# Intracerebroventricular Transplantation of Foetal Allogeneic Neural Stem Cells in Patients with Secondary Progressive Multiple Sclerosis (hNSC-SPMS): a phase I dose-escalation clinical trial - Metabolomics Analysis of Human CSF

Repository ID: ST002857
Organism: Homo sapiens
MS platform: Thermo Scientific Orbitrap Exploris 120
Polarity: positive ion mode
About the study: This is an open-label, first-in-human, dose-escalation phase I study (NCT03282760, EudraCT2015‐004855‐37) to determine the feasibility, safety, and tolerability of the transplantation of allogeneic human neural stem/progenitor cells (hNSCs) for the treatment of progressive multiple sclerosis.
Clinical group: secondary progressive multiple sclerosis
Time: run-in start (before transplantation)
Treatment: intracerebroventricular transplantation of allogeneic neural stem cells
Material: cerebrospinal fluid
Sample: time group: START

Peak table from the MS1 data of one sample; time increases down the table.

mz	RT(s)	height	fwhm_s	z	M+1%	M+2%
228.159	115	2.1e5	1	-	-	-
585.271	115	2.1e5	1	-	-	-
197.000	115	1.4e5	1	-	-	-
341.033	115	1.1e5	2	-	-	-
138.055	115	7.4e4	1	-	-	-
155.994	115	6.8e4	7	-	-	-
362.225	115	5.8e4	14	-	-	-
267.157	116	3.7e5	2	1	13	-
287.017	116	1.8e5	1	-	-	-
127.112	116	1.6e5	4	-	-	-
225.043	116	1.2e5	1	-	-	-
166.086	116	1.0e5	2	-	-	-
223.094	116	1.0e5	3	-	-	-
227.164	116	9.6e4	2	-	-	-
128.107	116	9.3e4	3	-	-	-
145.122	116	9.1e4	3	-	-	-
277.105	116	8.6e4	4	-	-	-
95.502	116	7.4e4	7	-	-	-
225.149	116	6.8e4	4	-	-	-
201.112	116	6.3e4	6	-	-	-
353.157	116	6.3e4	2	-	-	-
218.042	116	3.6e5	1	-	-	-
223.988	116	3.3e5	21	-	-	-
345.227	116	3.1e5	1	-	-	-
172.956	116	2.0e5	11	-	-	-
300.973	116	1.6e5	1	-	-	-
324.994	116	1.4e5	2	-	-	-
239.162	116	1.3e5	3	-	-	-
110.060	116	7.7e4	2	-	-	-
313.162	116	6.8e4	2	-	-	-
290.944	116	6.1e4	2	-	-	-
90.977	116	7.3e5	1	-	-	-
177.040	116	7.3e5	1	-	-	-
168.055	116	6.1e5	1	-	-	-
150.044	116	4.7e5	1	-	-	-
302.020	116	3.9e5	1	-	-	-
169.035	116	3.8e5	1	-	-	-
159.969	116	3.4e5	2	-	-	-
109.522	116	3.4e5	13	-	-	-
199.169	116	2.5e5	2	-	-	-
192.051	116	2.5e5	1	-	-	-
151.024	116	2.0e5	1	-	-	-
283.030	116	1.9e5	2	-	-	-
119.014	116	1.6e5	14	-	-	-
169.122	116	1.6e5	2	-	-	-
383.218	116	1.4e5	1	-	-	-
180.990	116	1.4e5	1	-	-	-
207.087	116	1.4e5	1	-	-	-
195.993	116	1.3e5	17	-	-	-
295.190	116	1.2e5	1	-	-	-
174.040	116	1.1e5	1	-	-	-
186.981	116	1.0e5	2	-	-	-
181.988	116	1.0e5	2	-	-	-
201.991	116	7.3e4	2	-	-	-
139.963	116	6.0e4	2	-	-	-
205.083	116	5.3e4	2	-	-	-
649.125	116	5.1e4	5	-	-	-
99.014	116	3.5e5	5	-	-	-
166.112	116	3.2e5	1	-	-	-
191.071	116	2.7e5	1	-	-	-
205.131	116	2.4e5	1	-	-	-
279.120	116	2.1e5	2	-	-	-
88.509	116	2.1e5	16	-	-	-
187.133	116	1.4e5	2	-	-	-
326.254	116	7.8e4	1	-	-	-
132.531	116	7.7e4	13	-	-	-
112.519	116	7.6e4	2	-	-	-
274.165	116	7.1e4	2	-	-	-
184.170	116	6.4e4	2	-	-	-
259.154	116	6.2e4	9	-	-	-
345.188	116	5.0e4	2	-	-	-
309.227	117	5.8e5	1	1	18	-
266.173	117	5.3e5	1	-	-	-
118.528	117	3.3e5	14	-	-	-
244.191	117	2.4e5	1	-	-	-
251.125	117	1.4e5	6	-	-	-
521.136	117	9.5e4	14	-	-	-
335.146	117	5.4e4	7	-	-	-
160.097	117	5.0e4	3	-	-	-
110.522	117	7.1e5	15	-	-	-
176.071	117	2.8e5	1	-	-	-
349.258	117	2.0e5	2	-	-	-
295.227	117	1.7e5	1	-	-	-
313.237	117	1.1e5	2	-	-	-
281.136	117	1.0e5	3	-	-	-
594.158	117	8.6e4	79	-	-	-
207.099	117	4.4e5	2	-	-	-
145.986	117	4.4e5	17	-	-	-
107.071	117	2.5e5	2	-	-	-
271.115	117	1.5e5	1	-	-	-
262.141	117	1.2e5	1	-	-	-
105.954	117	1.2e5	15	-	-	-
202.144	117	9.3e4	2	-	-	-
89.060	117	8.6e4	1	-	-	-
197.117	117	8.1e4	9	-	-	-
247.227	117	7.8e4	1	-	-	-
703.215	117	7.5e4	13	-	-	-
101.096	117	5.9e4	2	-	-	-
130.086	117	5.4e4	4	-	-	-
212.165	117	6.5e5	1	-	-	-
198.149	117	5.8e5	1	-	-	-
177.127	117	5.8e5	1	-	-	-
230.175	117	4.7e5	1	-	-	-
252.157	117	4.1e5	1	-	-	-
367.209	117	3.8e5	2	1	20	-
235.154	117	1.8e5	1	-	-	-
301.162	117	1.8e5	1	-	-	-
159.117	117	1.6e5	1	-	-	-
101.060	117	8.2e4	1	-	-	-
206.190	117	8.1e4	2	-	-	-
215.128	117	7.7e4	1	-	-	-
303.058	117	5.0e4	5	-	-	-
235.206	117	5.0e4	3	-	-	-
349.162	117	4.8e4	6	-	-	-
207.159	118	7.6e5	1	-	-	-
327.217	118	2.6e5	1	-	-	-
237.110	118	7.7e4	2	-	-	-
291.120	118	6.3e4	8	-	-	-
126.972	118	5.6e4	9	-	-	-
251.201	118	4.7e4	8	-	-	-
279.204	118	8.2e5	1	-	-	-
242.175	118	4.6e5	1	-	-	-
251.162	118	3.2e5	1	-	-	-
329.194	118	2.3e5	1	-	-	-
131.534	118	1.9e5	16	-	-	-
223.130	118	1.3e5	2	-	-	-
111.081	118	8.5e4	2	-	-	-
293.136	118	8.5e4	6	-	-	-
283.152	118	6.5e4	3	-	-	-
709.167	118	4.9e4	5	-	-	-
115.073	118	6.8e5	1	-	-	-
426.218	118	3.9e5	22	-	-	-
73.047	118	2.9e5	1	-	-	-
103.956	118	2.3e5	17	-	-	-
91.057	118	2.1e5	1	-	-	-
273.167	118	1.9e5	1	-	-	-
90.008	118	1.8e5	9	-	-	-
287.146	118	1.3e5	1	-	-	-
279.156	118	1.2e5	7	-	-	-
131.089	118	1.1e5	1	-	-	-
269.139	118	1.0e5	6	-	-	-
219.099	118	7.8e4	2	-	-	-
337.162	118	7.4e4	8	-	-	-
109.023	119	5.3e5	15	-	-	-
211.097	119	5.1e5	1	-	-	-
535.035	119	2.8e5	1	-	-	-
179.064	119	2.7e5	1	-	-	-
249.110	119	2.3e5	2	-	-	-
702.214	119	1.1e5	12	-	-	-
227.128	119	8.5e4	10	-	-	-
153.127	119	8.1e4	2	-	-	-
232.131	119	6.5e4	1	-	-	-
328.142	119	6.0e4	2	-	-	-
429.089	119	5.2e4	14	-	-	-
183.078	119	5.6e5	1	-	-	-
123.964	119	3.1e5	17	-	-	-
139.075	119	2.5e5	1	-	-	-
217.081	119	1.4e5	1	-	-	-
112.528	119	1.2e5	14	-	-	-
307.152	119	9.6e4	6	-	-	-
187.133	119	7.3e4	2	-	-	-
213.185	119	5.5e4	3	-	-	-
230.248	119	3.6e5	1	-	-	-
376.202	119	2.3e5	1	-	-	-
139.988	119	1.0e5	11	-	-	-
129.128	119	1.0e5	1	-	-	-
145.979	119	8.2e4	8	-	-	-
181.159	119	8.2e4	1	-	-	-
704.212	119	6.0e4	7	-	-	-
292.188	119	5.9e4	2	-	-	-
121.966	119	4.9e5	17	-	-	-
519.139	119	3.3e5	21	-	-	-
255.120	119	3.3e5	1	-	-	-
350.223	119	2.2e5	1	-	-	-
198.185	119	1.7e5	2	-	-	-
142.123	119	1.3e5	1	-	-	-
203.086	119	9.0e4	1	-	-	-
309.204	119	7.9e4	4	-	-	-
310.199	119	6.0e4	1	-	-	-
255.159	119	5.9e4	5	-	-	-
157.122	119	5.3e4	3	-	-	-
280.188	120	5.4e5	1	-	-	-
161.096	120	3.9e5	1	-	-	-
183.138	120	3.0e5	2	-	-	-
238.120	120	2.8e5	1	-	-	-
258.206	120	2.4e5	1	-	-	-
165.127	120	1.9e5	2	-	-	-
295.151	120	1.8e5	2	-	-	-
203.081	120	1.7e5	1	-	-	-
201.149	120	1.5e5	1	-	-	-
99.081	120	1.2e5	2	-	-	-
240.157	120	1.2e5	1	-	-	-
179.107	120	9.6e4	2	-	-	-
365.194	120	8.4e4	17	-	-	-
325.162	120	7.1e4	3	-	-	-
256.191	120	5.5e4	5	-	-	-
379.173	120	4.6e4	6	-	-	-
405.285	120	9.0e5	2	1	19	-
151.123	120	4.0e5	1	-	-	-
389.251	120	2.7e5	1	-	-	-
